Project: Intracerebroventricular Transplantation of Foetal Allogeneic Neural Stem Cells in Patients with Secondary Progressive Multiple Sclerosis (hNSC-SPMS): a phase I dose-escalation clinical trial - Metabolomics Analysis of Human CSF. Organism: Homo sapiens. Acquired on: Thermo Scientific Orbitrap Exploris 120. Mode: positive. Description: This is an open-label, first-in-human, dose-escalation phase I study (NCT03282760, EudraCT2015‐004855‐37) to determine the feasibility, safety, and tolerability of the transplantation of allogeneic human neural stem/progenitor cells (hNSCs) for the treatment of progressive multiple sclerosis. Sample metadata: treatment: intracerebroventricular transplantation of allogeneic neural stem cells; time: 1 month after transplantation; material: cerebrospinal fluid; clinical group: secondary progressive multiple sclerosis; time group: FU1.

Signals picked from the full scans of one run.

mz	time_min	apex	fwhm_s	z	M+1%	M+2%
216.9227	2.29	3.1e5	13	-	-	-
284.5486	2.29	2.6e5	1	-	-	-
195.1015	2.29	2.4e5	1	-	-	-
481.0606	2.29	1.6e5	1	-	-	-
435.0549	2.29	1.5e5	1	-	-	-
512.9980	2.29	1.1e5	1	-	-	-
495.0218	2.29	5.4e4	3	-	-	-
534.9802	2.29	4.3e4	1	-	-	-
558.1348	2.29	5.6e5	1	-	-	-
323.1230	2.29	2.7e5	1	-	-	-
523.0977	2.29	2.5e5	1	1	44	-
560.1315	2.29	2.2e5	2	-	-	-
199.1693	2.29	1.1e5	1	-	-	-
209.1536	2.30	4.4e5	1	-	-	-
182.0092	2.30	2.4e5	1	-	-	-
248.0590	2.30	1.0e5	2	-	-	-
281.1384	2.30	8.3e4	1	-	-	-
299.0617	2.30	2.4e5	2	-	-	-
225.0429	2.30	1.6e5	2	-	-	-
479.2405	2.30	9.4e4	1	-	-	-
322.0777	2.30	8.0e4	2	-	-	-
510.1678	2.30	7.5e4	1	-	-	-
300.0610	2.30	5.1e4	1	-	-	-
451.0925	2.30	4.8e4	1	-	-	-
315.0931	2.31	4.7e5	1	-	-	-
509.0740	2.31	4.5e5	1	1	30	17
355.0700	2.31	3.1e5	2	-	-	-
491.0855	2.31	1.5e5	1	-	-	-
912.1977	2.31	1.4e5	5	1	80	79
503.0659	2.31	1.3e5	1	1	34	-
324.3261	2.31	1.1e5	2	1	26	-
260.0182	2.31	1.0e5	1	-	-	-
316.0921	2.31	8.0e4	1	-	-	-
373.0805	2.31	7.5e4	2	-	-	-
280.5314	2.31	6.9e4	1	-	-	-
356.0691	2.31	6.7e4	2	-	-	-
519.0294	2.31	5.8e4	1	-	-	-
577.0614	2.31	4.8e4	1	-	-	-
276.1595	2.31	5.5e5	1	-	-	-
347.1830	2.31	4.3e5	1	-	-	-
325.2010	2.31	3.5e5	1	-	-	-
85.0761	2.31	3.4e5	3	-	-	-
473.0399	2.31	2.3e5	1	1	34	24
205.0171	2.31	1.2e5	7	-	-	-
140.0819	2.31	1.2e5	3	-	-	-
421.1986	2.31	1.1e5	1	-	-	-
128.1184	2.31	1.1e5	3	-	-	-
618.1017	2.31	8.7e4	1	-	-	-
126.1027	2.31	8.5e4	3	-	-	-
691.0445	2.31	8.4e4	1	-	-	-
111.0918	2.31	6.7e4	3	-	-	-
468.0846	2.31	6.7e4	1	-	-	-
112.0871	2.31	5.3e4	2	-	-	-
124.0871	2.32	4.1e5	2	-	-	-
113.0711	2.32	3.9e5	2	-	-	-
83.0605	2.32	2.6e5	2	-	-	-
87.0918	2.32	1.5e5	2	-	-	-
451.0580	2.32	1.5e5	1	1	23	18
101.0712	2.32	6.7e4	3	-	-	-
253.1798	2.32	6.1e4	1	-	-	-
485.1128	2.32	3.3e5	1	1	34	-
595.1374	2.32	1.9e5	3	1	50	32
163.0978	2.32	8.2e4	2	-	-	-
179.0928	2.32	6.7e4	2	-	-	-
480.1573	2.32	5.8e4	1	-	-	-
644.1902	2.33	4.9e5	3	1	58	36
649.1456	2.33	2.4e5	3	1	43	32
427.0887	2.33	9.9e4	1	-	-	-
717.1329	2.33	8.4e4	3	1	60	44
610.1846	2.33	6.5e4	7	1	57	38
357.0493	2.33	2.8e5	2	1	24	15
327.2143	2.33	1.6e5	9	-	-	-
99.0138	2.33	9.6e4	4	-	-	-
382.0713	2.33	6.6e4	2	-	-	-
671.1266	2.33	5.5e4	3	1	47	-
359.0286	2.33	5.1e4	1	-	-	-
429.0888	2.34	7.4e5	1	1	29	18
407.1831	2.34	5.9e5	1	-	-	-
455.1598	2.34	1.4e5	1	-	-	-
361.5580	2.34	5.9e4	3	2	69	-
333.1462	2.34	5.7e4	1	-	-	-
716.1936	2.34	6.5e4	3	-	-	-
555.0793	2.34	5.9e4	1	-	-	-
649.1251	2.34	5.3e4	3	-	-	-
717.1939	2.34	5.0e4	2	1	64	-
449.1639	2.34	3.5e5	1	-	-	-
171.0950	2.34	1.8e5	1	-	-	-
381.2613	2.34	1.1e5	1	-	-	-
393.2613	2.34	9.5e4	3	1	27	-
372.8818	2.34	7.1e4	5	-	-	-
709.0914	2.34	6.9e4	3	1	72	49
319.2244	2.34	5.3e4	8	-	-	-
474.9402	2.34	4.6e4	13	-	-	-
397.2010	2.35	5.2e5	1	1	26	-
440.2433	2.35	2.3e5	1	-	-	-
309.2061	2.35	2.1e5	1	-	-	-
263.1279	2.35	1.4e5	1	-	-	-
435.1569	2.35	1.3e5	1	-	-	-
470.2903	2.35	1.1e5	1	-	-	-
332.3312	2.35	9.5e4	4	1	23	-
352.8976	2.35	8.8e4	13	-	-	-
440.8693	2.35	6.6e4	5	-	-	-
197.1536	2.35	6.6e4	2	-	-	-
314.3418	2.36	4.9e5	6	-	-	-
933.2036	2.36	4.1e5	3	1	52	-
926.2482	2.36	1.8e5	4	1	75	69
304.8944	2.36	1.7e5	5	-	-	-
939.5962	2.36	8.2e4	2	1	54	-
145.9792	2.36	5.9e4	8	-	-	-
556.8602	2.36	5.2e4	10	-	-	-
431.2980	2.36	5.0e4	1	-	-	-
209.1536	2.36	4.5e5	1	-	-	-
637.1091	2.36	3.9e5	1	-	-	-
80.0495	2.36	3.0e5	6	-	-	-
387.2718	2.36	1.9e5	1	-	-	-
420.8852	2.36	1.1e5	7	-	-	-
579.1057	2.36	6.9e4	3	1	54	-
597.1165	2.36	4.9e4	1	1	49	-
289.1540	2.37	7.6e5	1	1	12	-
343.2456	2.37	3.3e5	1	-	-	-
211.1094	2.37	1.4e5	1	-	-	-
243.1356	2.37	1.4e5	1	-	-	-
330.1805	2.37	1.2e5	1	-	-	-
488.8725	2.37	7.5e4	8	-	-	-
312.2299	2.37	6.5e4	1	-	-	-
431.3156	2.37	6.4e4	1	-	-	-
338.2903	2.37	5.3e4	1	-	-	-
521.2850	2.37	4.6e4	1	-	-	-
931.2040	2.37	5.3e5	4	1	80	-
249.1849	2.37	4.8e5	1	1	21	-
299.2193	2.37	4.2e5	1	-	-	-
472.9022	2.37	1.1e5	8	-	-	-
315.3451	2.37	9.4e4	5	-	-	-
795.2041	2.37	9.4e4	3	1	65	47
855.2067	2.37	6.2e4	4	-	-	-
145.9855	2.38	3.5e5	8	-	-	-
241.1774	2.38	2.9e5	1	-	-	-
103.9555	2.38	1.9e5	7	-	-	-
540.8897	2.38	1.3e5	8	-	-	-
935.2024	2.38	1.0e5	4	-	-	-
255.1930	2.38	7.5e4	1	-	-	-
647.3925	2.38	5.3e4	2	1	41	-
727.1437	2.38	4.9e4	3	1	66	42
235.1693	2.38	3.4e5	1	1	16	-
745.1544	2.38	7.0e4	2	-	-	-
762.1808	2.38	6.8e4	2	1	60	40
790.2485	2.38	6.5e4	4	-	-	-
577.1058	2.38	6.3e4	2	1	36	-
746.1548	2.38	5.8e4	2	1	61	37
835.1238	2.38	5.7e4	2	1	66	-
791.2489	2.38	5.3e4	4	1	60	-
407.1829	2.38	5.0e4	1	-	-	-
487.0921	2.38	3.3e5	2	1	34	20
355.2844	2.38	2.4e5	1	-	-	-
83.0605	2.38	2.3e5	1	-	-	-
277.1799	2.38	8.0e4	1	-	-	-
856.2074	2.38	4.5e4	5	-	-	-
357.3000	2.39	3.9e5	1	1	21	-
638.1097	2.39	2.2e5	2	-	-	-
339.2893	2.39	1.0e5	1	-	-	-
632.1539	2.39	7.6e4	1	-	-	-
375.3107	2.39	6.3e4	1	-	-	-
257.2111	2.39	4.7e4	2	-	-	-
465.2801	2.39	2.1e5	1	1	23	-
533.2677	2.39	4.4e4	1	-	-	-
417.3452	2.40	6.3e5	1	1	26	-
365.1360	2.40	5.1e5	1	1	20	-
294.9390	2.40	4.6e5	13	1	5	-
498.9015	2.40	4.2e5	6	-	-	-
427.0677	2.40	3.1e5	1	-	-	-
465.0132	2.40	1.7e5	1	1	24	-
547.0696	2.40	1.3e5	1	-	-	-
770.8516	2.40	1.2e5	4	-	-	-
469.0526	2.40	1.0e5	1	-	-	-
838.8389	2.40	7.6e4	5	-	-	-
335.2194	2.40	6.8e4	3	-	-	-
406.9526	2.40	5.9e4	4	-	-	-
338.1089	2.40	4.4e4	1	-	-	-
298.0819	2.40	6.3e5	2	1	7	9
149.0449	2.40	5.3e5	2	-	-	-
406.1386	2.40	5.0e5	2	1	18	14
415.0874	2.40	4.6e5	1	1	10	-
443.0313	2.40	4.4e5	1	1	28	17
135.0029	2.40	3.8e5	1	-	-	-
190.0714	2.40	3.8e5	2	-	-	-
741.1957	2.40	2.6e5	1	1	60	50
433.0757	2.40	2.5e5	1	1	23	-
270.9777	2.40	2.2e5	1	-	-	-
396.0702	2.40	1.0e5	1	-	-	-
168.0550	2.40	9.4e4	1	-	-	-
375.0949	2.40	9.4e4	1	-	-	-
80.9479	2.40	7.4e4	1	-	-	-
393.1054	2.40	7.3e4	1	-	-	-
600.9886	2.40	7.3e4	1	-	-	-
431.1337	2.40	7.1e4	1	-	-	-
313.2349	2.40	6.9e4	2	-	-	-
434.1696	2.40	6.2e4	2	-	-	-
683.0440	2.40	6.0e4	1	-	-	-
159.9692	2.40	5.6e4	2	-	-	-
132.9873	2.40	5.6e4	1	-	-	-
242.5325	2.40	5.2e4	2	-	-	-
335.1536	2.40	5.1e4	1	-	-	-
322.2717	2.40	5.1e4	1	-	-	-
209.1536	2.41	8.6e4	1	-	-	-
445.2559	2.41	8.0e4	1	-	-	-
124.0871	2.41	5.3e5	1	-	-	-
463.2645	2.41	4.2e5	1	1	24	-
373.2949	2.41	4.0e5	1	1	16	-
83.0605	2.41	3.7e5	1	-	-	-
390.3215	2.41	3.2e5	1	-	-	-
407.1017	2.41	2.0e5	1	-	-	-
735.2146	2.41	5.3e4	1	-	-	-
82.0526	2.41	5.2e4	2	-	-	-
383.2042	2.42	5.8e5	1	-	-	-
555.0795	2.42	3.4e5	1	-	-	-
239.0950	2.42	3.1e5	1	-	-	-
221.0844	2.42	1.6e5	1	-	-	-
776.2326	2.42	9.9e4	1	-	-	-
367.2457	2.42	9.5e4	1	-	-	-
557.0765	2.42	9.1e4	1	-	-	-
361.2223	2.42	7.9e4	1	-	-	-
88.1122	2.42	6.9e4	2	-	-	-
796.2051	2.42	4.8e4	1	-	-	-
631.0778	2.43	1.8e5	1	-	-	-
547.0589	2.43	1.7e5	2	-	-	-
585.0723	2.43	1.3e5	1	-	-	-
109.5220	2.43	7.9e4	1	-	-	-
539.1292	2.43	6.1e5	1	-	-	-
558.1347	2.43	2.3e5	1	-	-	-
170.0964	2.43	9.6e4	2	-	-	-
261.1309	2.43	7.0e4	14	-	-	-
75.0998	2.43	6.5e4	2	-	-	-
122.0965	2.43	6.2e4	1	-	-	-
521.1183	2.43	5.3e5	1	1	47	-
845.1142	2.43	9.1e4	2	-	-	-
740.1070	2.44	2.5e5	3	-	-	-
694.1425	2.44	2.0e5	3	-	-	-
309.0251	2.44	7.2e4	1	-	-	-
322.0777	2.44	3.2e5	3	-	-	-
382.0445	2.44	3.1e5	3	-	-	-
693.1470	2.44	2.3e5	3	-	-	-
371.0562	2.44	1.0e5	3	-	-	-
279.1591	2.45	2.0e5	1	-	-	-
689.1856	2.45	1.3e5	3	-	-	-
268.9784	2.45	7.6e4	1	-	-	-
556.1557	2.45	2.5e5	2	-	-	-
557.1559	2.45	1.7e5	2	-	-	-
298.0864	2.45	1.3e5	2	-	-	-
67.0416	2.45	7.0e4	2	-	-	-
359.0285	2.46	3.9e5	4	-	-	-
741.1065	2.46	1.7e5	3	-	-	-
249.0585	2.46	1.6e5	3	-	-	-
727.2110	2.46	1.1e5	2	-	-	-
315.0930	2.46	7.4e5	2	-	-	-
248.0589	2.46	7.2e5	3	-	-	-
373.0980	2.46	7.1e5	3	-	-	-
843.1437	2.46	6.9e5	4	1	42	50
299.0618	2.46	6.7e5	4	-	-	-
401.2874	2.46	5.8e5	1	-	-	-
521.1183	2.46	4.2e5	2	-	-	-
726.1417	2.46	3.9e5	2	1	28	-
739.1063	2.46	2.9e5	2	-	-	-
522.1187	2.46	2.7e5	1	-	-	-
281.0516	2.46	2.5e5	3	-	-	-
447.0997	2.46	2.4e5	2	-	-	-
308.0257	2.46	2.4e5	4	-	-	-
716.2288	2.46	2.3e5	4	1	66	-
373.0806	2.46	1.8e5	4	-	-	-
678.1245	2.46	1.4e5	3	-	-	-
317.0899	2.46	1.3e5	3	-	-	-
300.0612	2.46	1.3e5	4	-	-	-
282.0514	2.46	1.2e5	2	-	-	-
911.1315	2.46	1.2e5	3	-	-	-
547.0591	2.46	1.0e5	3	-	-	-
79.0291	2.46	9.8e4	5	-	-	-
316.0924	2.46	8.8e4	3	-	-	-
357.2612	2.47	7.3e5	1	-	-	-
313.2348	2.47	5.5e5	1	-	-	-
692.1455	2.47	4.9e5	3	-	-	-
691.1382	2.47	3.8e5	1	-	-	-
82.0481	2.47	2.2e5	2	-	-	-
370.0569	2.47	2.0e5	3	-	-	-
765.1275	2.47	1.5e5	3	-	-	-
264.0903	2.47	1.5e5	3	-	-	-
503.1069	2.47	1.3e5	1	-	-	-
341.0181	2.47	1.0e5	3	-	-	-
463.2643	2.47	3.5e5	1	-	-	-
225.0429	2.47	1.3e5	3	-	-	-
501.1078	2.48	2.4e5	1	-	-	-
158.0964	2.48	1.1e5	10	-	-	-
67.0416	2.48	8.3e4	2	-	-	-
109.0225	2.48	6.7e4	5	-	-	-
80.0495	2.49	5.8e5	7	-	-	-
226.1591	2.49	5.8e5	1	-	-	-
569.2513	2.49	4.1e5	1	-	-	-
371.1829	2.49	1.5e5	1	-	-	-
69.0447	2.49	1.2e5	6	-	-	-
141.9586	2.49	1.0e5	4	-	-	-
105.0425	2.49	7.0e4	1	-	-	-
479.0812	2.49	6.8e4	1	-	-	-
88.0758	2.49	6.3e4	4	-	-	-
116.1436	2.49	5.6e4	5	-	-	-
767.1348	2.49	4.6e4	2	-	-	-
845.1137	2.50	1.4e5	2	1	65	-
427.2666	2.50	6.2e4	1	-	-	-
840.1577	2.50	5.6e4	1	-	-	-
414.0904	2.50	4.9e4	5	-	-	-
412.0931	2.50	4.0e5	6	-	-	-
103.9555	2.50	3.5e5	3	-	-	-
523.1828	2.50	1.5e5	1	1	33	-
170.0964	2.50	1.1e5	7	-	-	-
283.2243	2.51	9.7e4	2	-	-	-
391.1086	2.51	6.8e4	2	-	-	-
420.8851	2.52	1.8e5	21	-	-	-
852.2305	2.52	9.3e4	5	1	80	59
399.2718	2.52	7.8e4	1	-	-	-
501.1078	2.52	6.8e4	2	-	-	-
912.1974	2.52	6.5e4	4	1	88	82
147.9774	2.52	6.5e4	6	-	-	-
171.1492	2.52	6.0e4	5	-	-	-
130.5334	2.52	4.6e4	4	-	-	-
123.9645	2.52	4.3e5	6	-	-	-
711.1289	2.52	2.9e5	1	1	57	39
560.1318	2.52	1.7e5	5	1	57	-
692.8356	2.52	6.3e4	5	-	-	-
555.1762	2.52	4.8e4	4	-	-	-
422.8820	2.52	4.7e4	5	-	-	-
810.5993	2.52	4.5e4	5	-	-	-
633.1505	2.53	5.6e5	4	1	52	-
247.1666	2.53	2.9e5	6	-	-	-
431.0680	2.53	2.0e5	3	-	-	-
593.1581	2.53	1.6e5	2	1	52	36
449.0787	2.53	1.6e5	1	-	-	-
363.9298	2.53	9.8e4	5	-	-	-
471.0606	2.53	9.7e4	3	1	47	-
474.9401	2.53	7.6e4	3	-	-	-
556.8601	2.53	7.5e4	5	-	-	-
579.2751	2.53	6.9e4	1	-	-	-
595.3825	2.53	6.6e4	2	-	-	-
701.1383	2.53	5.2e4	2	-	-	-
284.9102	2.53	4.6e4	4	-	-	-
354.8947	2.53	4.5e4	4	-	-	-
113.0711	2.53	6.1e5	1	-	-	-
124.0870	2.53	6.0e5	1	-	-	-
83.0605	2.53	3.8e5	1	-	-	-
628.1951	2.53	2.5e5	4	1	54	29
776.2326	2.53	1.3e5	5	-	-	-
352.8976	2.53	1.1e5	5	-	-	-
101.0712	2.53	7.7e4	2	-	-	-
304.8943	2.53	5.9e4	4	-	-	-
929.2247	2.53	5.7e4	5	-	-	-
917.1530	2.53	5.1e4	4	-	-	-
432.9183	2.53	4.8e4	5	-	-	-
404.2360	2.54	1.2e5	6	-	-	-
554.1763	2.54	9.8e4	5	-	-	-
841.1551	2.54	9.2e4	4	1	69	-
551.3560	2.54	9.1e4	2	-	-	-
110.5219	2.54	7.3e4	3	-	-	-
676.8647	2.54	7.2e4	5	-	-	-
636.1484	2.54	7.1e4	5	1	44	-
614.1970	2.54	6.5e4	3	-	-	-
624.8476	2.54	6.0e4	5	-	-	-
930.2255	2.54	5.6e4	3	-	-	-
522.1499	2.54	5.2e4	3	-	-	-
440.8694	2.54	4.6e4	4	-	-	-
546.4005	2.54	4.4e4	1	-	-	-
507.3295	2.54	1.4e5	2	1	34	-
617.1555	2.54	1.4e5	3	1	50	34
621.0778	2.54	1.1e5	2	1	53	34
926.2484	2.54	5.3e4	4	1	81	-
919.1527	2.54	4.9e4	2	-	-	-
561.1109	2.55	6.0e5	2	1	34	27
932.2045	2.55	1.8e5	4	1	69	41
695.4137	2.55	1.1e5	1	-	-	-
651.1250	2.55	1.1e5	2	1	51	50
220.1163	2.55	8.7e4	1	-	-	-
337.0750	2.55	5.7e4	5	-	-	-
427.2208	2.55	5.6e4	4	-	-	-
556.1556	2.55	4.7e4	2	-	-	-
918.1541	2.55	4.5e4	4	-	-	-
303.2530	2.55	3.5e5	1	-	-	-
618.1017	2.55	3.3e5	1	1	43	30
623.0573	2.55	3.1e5	1	1	44	40
285.2424	2.55	2.9e5	1	-	-	-
463.3033	2.55	2.2e5	2	1	27	-
691.0446	2.55	2.1e5	1	1	48	-
783.1669	2.55	1.2e5	2	1	58	45
713.0264	2.55	9.9e4	1	1	50	-
645.0387	2.55	7.6e4	1	-	-	-
432.0676	2.55	5.8e4	4	-	-	-
419.2769	2.56	2.6e5	2	1	29	-
105.9537	2.56	2.0e5	5	-	-	-
111.0204	2.56	1.8e5	2	-	-	-
712.1287	2.56	1.5e5	2	1	65	-
163.0978	2.56	1.5e5	1	-	-	-
331.2843	2.56	1.1e5	4	-	-	-
179.0927	2.56	9.5e4	1	-	-	-
777.2330	2.56	8.7e4	6	-	-	-
778.2313	2.56	8.5e4	5	-	-	-
688.1620	2.56	8.3e4	2	1	62	42
